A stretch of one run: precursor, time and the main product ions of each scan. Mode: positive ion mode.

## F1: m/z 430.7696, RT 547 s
productMz = np.array([138.9701,158.9606,181.0243,197.1263,203.0553,203.1120,205.1423,226.9478,227.9498,258.0933,271.9532,311.2502,311.2942,311.6998,312.3026,314.8703,322.8274,387.8524,390.9040,393.1620,412.2885,428.2700])
h = np.array([22,100,21,20,34,26,22,42,23,22,22,27,77,13,78,13,9,4,7,30,18,15])

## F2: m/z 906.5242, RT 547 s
productMz = np.array([134.9994,158.9627,188.2283,203.9866,216.1382,217.1137,226.9520,227.0222,245.1151,253.0882,283.1233,287.1149,309.1365,311.2924,331.3835,332.4133,339.7691,349.0695,362.9254,363.9279,388.8683,430.9204,432.9164,435.1885,439.1501,498.8985,499.8830,540.8221,559.3346,566.8803,575.4865,641.8386,653.4323,713.3666,740.4532,903.5993])
h = np.array([7,26,7,7,8,8,100,8,8,7,8,8,7,13,7,7,9,7,47,8,7,20,7,8,9,11,9,8,7,8,8,7,7,7,7,16])

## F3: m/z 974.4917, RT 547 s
productMz = np.array([122.8462,144.9264,154.0927,158.9635,226.9510,228.9635,252.8698,255.0838,294.9394,296.9400,308.1190,334.1137,360.2576,362.9263,363.9224,368.8801,380.0838,380.1808,418.1894,430.9084,431.9279,451.8571,488.9126,495.8418,498.8929,504.1993,507.1851,553.9158,566.8898,634.3726,663.5856,670.8550,673.9102,838.8507,909.6601,971.6647])
h = np.array([7,7,8,22,100,6,6,6,17,6,6,7,9,32,12,6,7,6,7,31,8,7,6,7,17,7,8,8,11,6,6,7,6,8,9,6])

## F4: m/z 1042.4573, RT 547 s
productMz = np.array([118.8447,138.9655,158.9612,192.0596,210.0285,226.9507,227.9528,263.7612,295.9408,296.9860,330.6955,362.9214,366.9157,375.9549,377.1135,394.7224,405.3307,430.9176,431.9119,437.1795,474.9575,498.9047,502.8778,521.1889,533.4464,566.8899,567.8752,606.4199,634.8748,708.7599,759.5574,791.4697,801.5635,838.8415,906.9009,933.8115])
h = np.array([14,10,15,11,11,100,10,16,12,11,13,77,11,11,11,13,11,39,20,11,11,19,11,12,11,19,16,11,13,13,11,15,13,18,10,11])

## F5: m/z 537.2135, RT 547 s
productMz = np.array([114.0894,128.9541,144.0126,158.9581,169.1668,169.2160,178.0800,236.9281,264.8678,266.9905,330.0841,330.2433,359.2270,365.6913,370.2000,371.4034,448.8544,475.3740,495.3899,497.2788,534.3018,534.3524,535.3512,535.4572])
h = np.array([74,98,100,93,85,85,67,11,65,78,24,72,70,59,43,48,33,43,67,63,80,30,89,30])

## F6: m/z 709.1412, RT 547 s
productMz = np.array([112.0556,158.9669,164.0801,178.9097,183.1271,189.0156,210.0718,216.9114,226.9481,256.0160,306.8870,311.2861,312.8253,317.1666,353.1756,354.8908,362.9208,365.0978,379.1143,431.9066,476.0859,507.1178,507.1851,523.2265,538.8429,565.0021,594.4083,628.9403,644.9838,662.4274,693.2728,693.3509,705.4807,706.5239,706.5786,707.5273])
h = np.array([31,39,32,34,32,39,35,37,100,36,33,39,32,32,33,31,44,36,31,31,30,36,34,30,34,30,39,46,45,34,31,48,38,32,34,41])

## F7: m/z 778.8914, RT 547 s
productMz = np.array([134.1005,165.0631,172.0263,174.9466,195.0945,216.9173,226.9508,241.1870,242.9365,243.7810,262.1830,283.9612,294.9420,295.1709,298.9133,357.1494,362.9258,368.8762,371.1653,377.0903,378.9026,413.2711,421.2271,429.2714,430.9081,432.9659,447.9020,479.9893,509.3029,537.3840,558.8311,699.8335,709.3906,718.5216,725.3130,776.5499])
h = np.array([40,37,45,57,47,38,100,55,38,32,38,38,38,35,38,38,40,38,35,38,42,31,35,38,82,34,42,33,49,31,35,40,33,42,35,41])

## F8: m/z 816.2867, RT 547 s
productMz = np.array([119.0856,131.0868,158.9643,173.1690,207.1283,226.9536,231.1010,237.0016,260.1007,265.9703,270.1543,277.1073,277.1539,283.2539,287.1012,293.1656,295.1128,295.9853,316.1855,321.8554,323.1150,342.2131,362.9242,419.1505,471.2475,475.1918,479.1133,526.1351,643.4089,644.4130,662.5452,759.4747,759.5101,786.0254,813.5710,814.5412])
h = np.array([33,38,47,37,33,100,34,32,80,35,52,40,33,38,32,38,37,34,34,32,76,35,45,49,32,31,31,31,34,36,35,40,36,34,41,46])

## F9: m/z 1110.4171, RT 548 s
productMz = np.array([158.9654,194.0451,216.9114,218.9092,226.9502,227.9559,287.8650,290.1183,362.9201,366.2053,368.8380,371.1810,397.2215,420.8810,426.1966,430.9179,434.8830,436.8550,465.2224,467.9955,468.0945,471.0963,498.8988,499.9453,537.3978,566.9094,610.9423,634.8601,687.4524,746.5477,838.8276,891.7817,906.7990,945.8499,974.7133,974.8152])
h = np.array([37,10,9,9,100,16,11,9,9,9,10,11,10,18,13,23,14,10,9,11,10,9,23,9,10,10,9,9,10,9,10,9,17,9,9,9])

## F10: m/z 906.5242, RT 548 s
productMz = np.array([109.0986,116.8678,125.9787,158.9631,168.0997,216.9205,226.9506,227.9501,233.1266,243.9306,283.2598,285.1058,287.1702,294.9380,298.9172,299.0583,303.1127,309.1475,310.8997,331.1124,349.1261,362.9277,366.9299,385.1806,390.1809,405.8324,430.9085,450.8688,501.0192,525.0865,566.8765,736.4306,851.5760,876.5391,902.5605,903.6066])
h = np.array([6,8,5,39,7,6,100,9,6,6,8,6,6,10,5,7,6,8,6,5,8,22,6,5,8,5,20,6,6,6,8,7,7,6,6,7])

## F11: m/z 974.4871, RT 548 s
productMz = np.array([148.0001,158.9647,160.9697,179.8643,226.9501,232.0703,257.9755,266.9714,273.1103,286.1761,294.9276,311.3091,317.1777,362.9272,371.1164,395.8983,430.9179,431.9206,436.2320,487.3172,498.9033,524.8630,529.0618,565.3863,566.8934,629.2609,701.0936,702.8232,707.3841,711.3757,785.5803,909.6436,914.6808,971.5609,971.6868,971.8152])
h = np.array([8,26,6,8,100,6,6,7,7,7,8,8,9,53,7,7,34,6,10,7,15,9,8,7,8,6,7,8,8,7,9,7,7,8,7,7])

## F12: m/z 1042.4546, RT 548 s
productMz = np.array([110.9860,158.9657,200.2294,226.9512,250.2785,254.9920,265.1729,292.8985,294.9389,299.2132,307.9693,314.0450,362.9269,363.9292,374.1516,378.9083,430.9128,467.8886,477.3078,490.3227,498.8973,498.9498,503.1242,561.2435,565.1307,566.8886,589.4460,627.3651,630.4247,634.8878,660.8210,705.2841,733.0157,762.8423,789.0986,850.0840])
h = np.array([8,16,8,100,11,9,9,10,15,8,9,9,35,14,10,8,43,11,10,9,21,9,9,10,9,20,8,9,9,9,9,8,8,9,8,9])

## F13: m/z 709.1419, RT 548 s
productMz = np.array([134.9942,138.1060,148.1212,158.9632,169.2085,174.9390,182.8851,207.0456,225.8784,226.9500,227.9652,230.9257,243.8467,243.9496,265.1177,289.1433,294.9184,357.1483,358.8920,362.9283,371.1530,385.1493,388.8571,424.8178,439.1445,489.1731,550.4278,604.8290,608.4075,655.3340,693.3263,695.3559,705.4770,706.3734,706.4495,706.5468])
h = np.array([42,48,46,68,56,57,43,49,57,100,51,46,45,54,55,42,44,47,45,53,62,44,47,46,51,49,44,45,51,49,43,53,49,43,45,82])

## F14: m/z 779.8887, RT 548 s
productMz = np.array([113.8623,122.0953,158.9630,183.0897,196.2251,207.1086,218.8419,226.9517,230.9257,242.9232,249.9102,259.0955,267.1438,309.0075,314.8673,346.2238,362.9213,371.1786,373.1629,379.9176,381.6847,403.7302,415.1026,430.8901,430.9273,439.1592,442.8791,453.1537,471.3002,480.3303,503.7092,522.1944,582.3066,711.1104,713.4741,777.5635])
h = np.array([38,51,76,51,41,44,52,100,41,89,52,44,44,41,37,39,42,37,49,57,47,51,48,37,47,40,40,39,38,45,49,46,55,39,38,83])

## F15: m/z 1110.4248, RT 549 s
productMz = np.array([111.8894,143.8409,158.9639,175.9514,186.8141,226.9498,228.9516,270.7341,294.9326,304.3233,362.9217,366.9109,377.1180,380.6511,388.8454,388.9582,421.1666,429.2309,430.9172,431.9195,464.8970,465.2232,469.0689,469.3405,498.8917,523.2592,524.8220,542.4720,566.8896,566.9286,568.9222,702.8718,717.1204,770.8505,838.8278,1053.8566])
h = np.array([19,24,70,19,23,100,22,19,41,16,31,19,20,16,21,22,15,15,43,16,20,15,16,18,17,18,18,16,52,27,15,17,17,20,15,16])

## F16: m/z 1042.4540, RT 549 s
productMz = np.array([129.0730,129.9788,158.9657,159.9630,164.9323,226.9504,227.9496,232.9039,242.9228,293.1153,293.3402,294.9427,304.9820,311.2845,334.9137,362.9242,412.8776,428.1823,430.9117,444.3066,498.8956,546.9150,556.8412,566.8811,568.8723,634.8751,653.4356,655.1615,702.4193,702.8423,706.7460,710.4334,728.8101,753.3478,770.8417,840.8569])
h = np.array([8,9,28,7,9,100,10,10,21,8,8,17,9,9,8,24,10,7,72,7,16,8,7,7,8,18,8,9,7,8,8,7,11,7,7,7])

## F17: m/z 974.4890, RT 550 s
productMz = np.array([150.9828,158.9635,169.0758,176.9711,224.9780,226.9062,226.9501,227.9535,228.9599,242.9359,251.1188,265.9501,266.1027,294.9335,320.8592,329.2413,362.9257,363.9189,366.8902,379.9082,399.3136,430.9182,430.9626,431.9259,498.8995,537.3767,538.3867,565.8099,634.8924,635.4893,638.8604,645.8467,702.8709,861.5855,970.7131,972.4502])
h = np.array([13,21,8,11,8,9,100,16,10,9,12,9,10,8,9,10,37,9,9,8,8,31,9,9,22,9,9,11,9,8,11,10,9,8,9,9])

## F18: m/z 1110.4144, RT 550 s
productMz = np.array([123.0445,124.9171,158.9630,172.1146,173.8390,216.9196,226.9490,226.9783,242.9204,244.9191,265.9583,267.1264,294.9435,362.9182,366.1167,426.1790,430.9146,434.2536,435.1583,456.7645,466.0802,498.8809,498.9135,502.8765,521.8466,528.9451,567.8759,570.7394,592.3221,619.5305,634.8623,638.9509,770.7532,802.4407,838.9004,1055.5585])
h = np.array([15,11,29,11,12,15,100,10,13,13,13,11,37,21,12,14,16,13,15,11,10,24,24,13,10,17,10,10,10,11,18,11,12,14,13,16])

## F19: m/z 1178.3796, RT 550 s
productMz = np.array([104.1436,158.9596,197.9678,226.9517,228.9660,242.7529,354.8936,357.1468,362.9301,363.9341,371.1685,375.1709,376.2163,378.9080,400.8702,430.9086,440.9359,447.9261,449.1949,472.8895,498.8866,499.8773,499.9262,537.4010,538.3981,558.8672,566.8820,635.1331,636.3626,636.8347,644.7294,716.4725,779.1098,814.8012,1000.9326,1041.7467])
h = np.array([16,23,21,100,17,21,17,18,32,17,21,20,18,18,19,25,23,23,24,19,16,18,20,22,20,27,22,18,17,17,17,23,20,22,23,17])

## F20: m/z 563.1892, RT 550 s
productMz = np.array([158.9626,186.9848,218.9116,220.9334,220.9659,226.9539,228.1505,233.0406,281.2975,284.2523,285.9864,310.3582,350.2894,388.2631,403.2287,404.7488,435.8103,436.9721,437.9785,480.6598,529.3205,541.6217,560.7920,561.3213,561.3865,561.4580])
h = np.array([89,10,12,7,5,100,8,7,16,18,9,11,11,8,14,6,12,14,19,13,16,5,18,9,12,16])

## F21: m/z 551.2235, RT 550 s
productMz = np.array([140.0653,158.9628,202.0011,220.1147,223.1280,230.9398,230.9640,231.9268,249.1892,294.9445,298.3566,299.3600,327.1392,333.1458,369.2155,370.1952,396.2412,405.4819,406.2197,409.8219,478.1976,485.3313,499.2900,503.2336,528.9542,529.7739,544.4555,548.3635,548.8577,549.4220,549.4593])
h = np.array([82,57,45,55,100,84,27,57,75,95,86,77,86,39,55,57,57,41,80,61,52,39,63,59,87,34,39,73,70,39,21])

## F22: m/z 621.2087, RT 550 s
productMz = np.array([139.0730,158.9678,216.9225,219.0990,223.0596,226.9436,240.9546,242.9421,264.9190,265.9728,281.9613,309.3317,315.0530,318.0560,318.3614,320.8663,333.0690,334.0728,335.0610,336.0620,337.9180,341.3733,389.8648,409.2459,462.2939,469.3213,521.2388,523.2218,524.2272,551.0981,551.4158,573.0049,578.3400,595.3242,619.0599,619.3571])
h = np.array([30,36,29,52,33,26,44,37,26,32,32,26,30,29,35,30,100,29,44,48,38,38,25,47,30,37,43,46,25,37,28,38,42,35,32,33])

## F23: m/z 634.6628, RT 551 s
productMz = np.array([96.0390,158.9621,159.9566,160.9597,173.0741,178.9144,209.1432,224.9987,226.9509,240.9481,283.2555,292.9582,294.9408,295.0878,310.3088,311.2887,362.8486,391.4221,411.2046,430.7267,478.9503,496.3276,523.3148,524.3406,563.3736,565.1331,569.2943,580.3935,585.2657,586.6773,590.7531,591.3386,592.3018,603.8179,632.4418])
h = np.array([10,43,13,14,11,10,19,13,100,12,11,17,13,11,11,19,14,12,12,18,16,12,17,18,14,12,14,12,14,22,12,13,19,21,14])

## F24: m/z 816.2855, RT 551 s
productMz = np.array([131.0795,159.1157,160.0283,211.0038,213.0942,221.0841,226.9477,229.1495,250.1796,252.8815,259.0909,268.9639,272.0081,274.1360,276.1597,286.1308,298.1385,305.1122,333.1637,334.9971,344.2029,360.1618,368.8749,379.1866,387.2398,388.8786,446.8668,472.8025,568.8907,586.3351,587.3813,643.4003,646.4481,683.4376,813.5601,814.5425])
h = np.array([52,54,52,48,72,51,80,57,47,52,71,52,77,58,61,71,54,80,47,44,46,44,54,100,52,48,47,49,44,46,48,46,44,52,53,63])

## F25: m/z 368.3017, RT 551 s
productMz = np.array([169.9074,174.0258,174.0836,196.1098,249.1669,299.0705,324.3284,325.3307,357.9970])
h = np.array([11,20,17,60,60,50,100,41,51])

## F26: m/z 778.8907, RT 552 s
productMz = np.array([139.1668,158.9658,190.0671,195.0632,226.9493,227.9429,243.9335,265.9726,268.9410,282.8745,294.9374,298.9053,301.2152,328.9232,362.9140,371.1608,386.8913,390.3125,430.9126,442.8600,446.8773,500.1838,523.2838,536.8146,544.3574,549.8274,550.8032,559.5161,567.8848,597.3990,646.8327,686.6413,713.3853,731.4715,748.9451,775.3732])
h = np.array([49,44,38,37,92,46,54,37,39,30,100,32,53,43,47,41,41,47,33,35,34,36,47,30,41,33,58,38,32,40,31,39,46,42,35,36])

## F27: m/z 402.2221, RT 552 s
productMz = np.array([120.1016,184.8894,237.0589,278.7057,283.2654,284.2568,284.9033,297.1393,311.2910,372.2733,375.1435])
h = np.array([37,22,34,23,100,41,18,38,34,33,40])

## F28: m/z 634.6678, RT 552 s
productMz = np.array([158.9683,160.8478,160.9690,173.0742,179.0450,217.1219,218.9587,226.9516,227.9522,245.1590,252.9040,272.0970,294.9308,296.8789,310.3056,330.7888,337.9766,339.9260,365.1197,365.2680,399.1784,400.7706,436.9579,502.2251,523.3232,523.3618,524.3365,542.9751,556.2543,577.6978,585.5842,586.6539,612.0087,614.0291,616.6951,632.6227])
h = np.array([50,40,44,81,51,68,51,100,42,37,42,32,33,58,33,44,36,77,54,44,36,54,33,42,73,41,38,81,49,36,71,58,55,59,62,40])

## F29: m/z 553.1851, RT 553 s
productMz = np.array([133.0834,155.0698,171.1004,171.9946,180.0985,216.8346,216.9138,237.0776,273.0104,315.3518,324.8609,378.4006,451.9367,459.0217,483.3164,528.2953,549.2541,550.6145,551.3513,551.4168,551.6202])
h = np.array([27,45,39,44,49,24,33,46,39,5,23,35,33,22,56,44,14,100,40,48,41])

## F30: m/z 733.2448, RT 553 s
productMz = np.array([107.9613,158.9681,161.0978,200.8514,205.0819,226.9455,235.0898,242.9232,248.7652,251.0842,254.8829,268.8173,282.8782,303.9020,323.1127,364.8383,372.1508,391.2808,442.8730,449.1358,463.3257,472.8116,492.3235,503.5998,509.2162,514.7464,532.7419,547.3061,561.3448,619.4066,621.3319,669.4467,673.4590,675.4749,702.4087,721.8206])
h = np.array([100,85,48,75,70,69,52,67,38,38,82,44,70,46,66,46,51,49,64,51,51,69,61,64,62,52,48,61,61,41,84,66,62,39,72,66])

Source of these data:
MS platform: maXis
Method: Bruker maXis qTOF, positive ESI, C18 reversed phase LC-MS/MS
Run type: standard
Material: natural product library compound MLS001049111
Study: NIH Natural Products Library
Repository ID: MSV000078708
